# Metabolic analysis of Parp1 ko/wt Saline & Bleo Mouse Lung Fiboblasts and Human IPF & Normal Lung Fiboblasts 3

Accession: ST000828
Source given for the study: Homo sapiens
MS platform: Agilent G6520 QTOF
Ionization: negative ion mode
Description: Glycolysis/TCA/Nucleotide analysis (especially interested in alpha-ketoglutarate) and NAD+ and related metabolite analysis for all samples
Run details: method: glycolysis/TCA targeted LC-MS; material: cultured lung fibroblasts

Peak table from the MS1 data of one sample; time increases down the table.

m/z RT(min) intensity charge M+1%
327.012 7.30 5.9e2 - -
417.077 7.32 6.7e2 - -
136.032 7.34 9.7e2 - -
151.044 7.34 8.2e2 - -
92.927 7.34 7.0e2 - -
423.093 7.34 6.6e2 - -
249.974 7.34 5.6e2 - -
129.086 7.35 1.4e3 - -
242.177 7.35 6.7e2 - -
329.093 7.39 6.6e2 - -
165.075 7.39 6.3e2 - -
357.222 7.39 5.7e2 - -
269.246 7.40 7.8e2 - -
116.929 7.40 7.1e2 - -
138.019 7.40 5.9e2 - -
263.055 7.42 1.3e3 - -
242.011 7.42 6.1e2 - -
1080.005 7.42 5.6e2 - -
208.071 7.44 1.4e3 - -
265.146 7.44 8.3e2 - -
223.061 7.44 8.1e2 - -
1006.976 7.44 6.2e2 - -
201.037 7.44 6.0e2 - -
180.998 7.44 5.5e2 - -
286.100 7.45 7.2e2 - -
840.007 7.45 6.8e2 - -
207.009 7.45 6.3e2 - -
179.057 7.47 1.0e3 - -
176.989 7.47 9.8e2 - -
329.190 7.47 7.0e2 - -
152.930 7.47 6.6e2 - -
417.070 7.47 6.0e2 - -
208.935 7.49 8.0e2 - -
274.051 7.50 1.0e3 - -
289.103 7.50 1.0e3 - -
151.044 7.50 6.3e2 - -
179.052 7.55 7.4e2 - -
204.977 7.55 5.6e2 - -
174.991 7.57 1.1e3 - -
325.015 7.57 8.4e2 - -
884.012 7.57 7.5e2 - -
1010.017 7.57 5.8e2 - -
223.020 7.57 5.7e2 - -
150.933 7.59 1.0e3 - -
299.001 7.59 8.4e2 - -
274.053 7.59 6.9e2 - -
715.972 7.60 1.5e3 - -
693.971 7.60 1.4e3 - -
935.964 7.60 1.3e3 - -
357.931 7.60 1.1e3 - -
481.961 7.60 1.0e3 - -
593.979 7.60 9.4e2 - -
603.958 7.60 9.1e2 - -
968.997 7.60 9.0e2 - -
303.230 7.60 8.8e2 - -
345.010 7.60 7.7e2 - -
201.037 7.60 6.2e2 - -
1092.142 7.60 6.0e2 - -
1176.234 7.62 1.2e3 - -
305.246 7.62 1.0e3 - -
177.090 7.62 1.0e3 - -
828.989 7.62 9.3e2 - -
469.365 7.62 8.7e2 - -
269.244 7.62 8.3e2 - -
265.149 7.62 6.9e2 - -
199.133 7.62 6.8e2 - -
347.011 7.64 8.0e2 - -
113.021 7.64 7.2e2 - -
866.999 7.64 5.7e2 - -
978.979 7.65 1.2e3 - -
387.014 7.65 7.1e2 - -
194.902 7.65 6.0e2 - -
1151.707 7.67 9.5e2 1 93
199.166 7.67 9.3e2 - -
133.992 7.67 9.2e2 - -
469.359 7.67 8.0e2 - -
253.215 7.69 1.2e3 - -
121.034 7.70 1.4e3 - -
183.003 7.70 1.1e3 - -
168.030 7.70 7.4e2 - -
1050.059 7.72 1.1e3 1 36
112.982 7.72 6.1e2 - -
248.046 7.74 1.1e3 - -
263.049 7.74 9.8e2 - -
884.005 7.74 8.4e2 - -
211.088 7.75 1.2e3 - -
127.088 7.75 9.5e2 - -
239.089 7.75 7.8e2 - -
481.070 7.75 5.8e2 - -
201.112 7.77 1.0e3 - -
242.081 7.77 9.2e2 - -
152.932 7.77 6.0e2 - -
299.001 7.79 1.2e3 - -
293.177 7.79 5.8e2 - -
163.077 7.79 5.7e2 - -
1008.002 7.80 1.2e3 1 42
379.246 7.80 1.2e3 - -
263.055 7.80 9.0e2 - -
499.292 7.80 8.7e2 - -
151.041 7.80 7.8e2 - -
481.078 7.80 7.0e2 - -
141.092 7.80 6.9e2 - -
151.046 7.82 1.3e3 - -
984.989 7.82 7.0e2 - -
709.936 7.82 6.9e2 - -
882.994 7.82 6.3e2 - -
179.057 7.82 5.6e2 - -
281.248 7.83 1.4e3 - -
173.045 7.83 8.8e2 - -
519.182 7.83 8.8e2 - -
150.934 7.83 8.1e2 - -
1034.991 7.83 7.7e2 - -
168.103 7.85 1.1e3 - -
585.325 7.85 1.1e3 1 35
331.191 7.85 9.9e2 - -
346.087 7.88 1.1e3 - -
159.098 7.88 7.3e2 - -
136.033 7.88 6.8e2 - -
386.098 7.88 6.4e2 - -
616.235 7.90 1.2e3 - -
584.330 7.90 1.0e3 - -
265.143 7.90 7.4e2 - -
994.023 7.90 6.6e2 - -
138.019 7.90 6.3e2 - -
274.054 7.90 5.8e2 - -
664.416 7.92 1.2e3 1 34
116.073 7.92 1.1e3 - -
392.183 7.92 7.0e2 - -
179.051 7.92 6.2e2 - -
209.068 7.93 7.5e2 - -
796.017 7.93 6.8e2 - -
271.086 7.95 8.9e2 - -
242.176 7.95 6.5e2 - -
262.074 7.95 6.5e2 - -
195.067 7.97 1.2e3 - -
289.107 7.97 6.8e2 - -
189.113 7.97 5.5e2 - -
303.230 7.98 8.1e2 - -
225.083 7.98 8.1e2 - -
572.286 7.98 5.8e2 - -
270.204 8.00 1.5e3 - -
333.093 8.00 1.4e3 - -
984.996 8.00 6.7e2 - -
353.117 8.02 9.6e2 - -
183.006 8.02 9.2e2 - -
185.117 8.05 1.3e3 - -
659.336 8.05 7.1e2 - -
209.073 8.05 6.7e2 - -
390.193 8.05 6.6e2 - -
299.001 8.05 6.5e2 - -
333.208 8.07 1.2e3 1 30
187.060 8.07 1.0e3 - -
239.080 8.07 6.8e2 - -
116.070 8.08 8.8e2 - -
179.055 8.08 6.1e2 - -
159.100 8.10 1.5e3 - -
833.515 8.10 7.0e2 - -
823.561 8.10 6.1e2 - -
841.568 8.10 5.7e2 - -
311.167 8.12 1.3e3 - -
158.084 8.12 7.4e2 - -
215.165 8.13 1.0e3 - -
353.226 8.13 9.4e2 - -
215.034 8.13 8.8e2 - -
177.044 8.13 7.6e2 - -
116.927 8.15 6.8e2 - -
864.573 8.15 6.4e2 - -
265.148 8.15 6.0e2 - -
794.530 8.17 1.2e3 1 49
832.509 8.17 1.2e3 - -
380.996 8.17 6.0e2 - -
982.323 8.17 5.8e2 - -
155.071 8.17 5.6e2 - -
305.017 8.18 1.1e3 - -
347.008 8.18 7.4e2 - -
481.963 8.18 6.7e2 - -
142.017 8.18 6.4e2 - -
345.006 8.18 5.5e2 - -
172.958 8.20 1.6e3 - -
822.550 8.20 1.4e3 - -
116.971 8.20 1.4e3 - -
796.022 8.20 1.1e3 2 110
185.148 8.20 6.0e2 - -
810.779 8.20 5.6e2 - -
299.005 8.22 9.8e2 - -
349.201 8.22 9.1e2 - -
797.530 8.22 7.7e2 1 81
235.179 8.23 1.2e3 - -
211.063 8.23 8.7e2 - -
164.033 8.23 6.9e2 - -
185.010 8.23 6.2e2 - -
806.500 8.25 9.7e2 1 78
823.543 8.25 6.2e2 - -
263.049 8.28 9.2e2 - -
286.105 8.28 7.8e2 - -
155.000 8.28 7.3e2 - -
116.075 8.30 1.5e3 - -
248.046 8.30 8.9e2 - -
1036.069 8.30 7.9e2 - -
329.185 8.30 7.4e2 - -
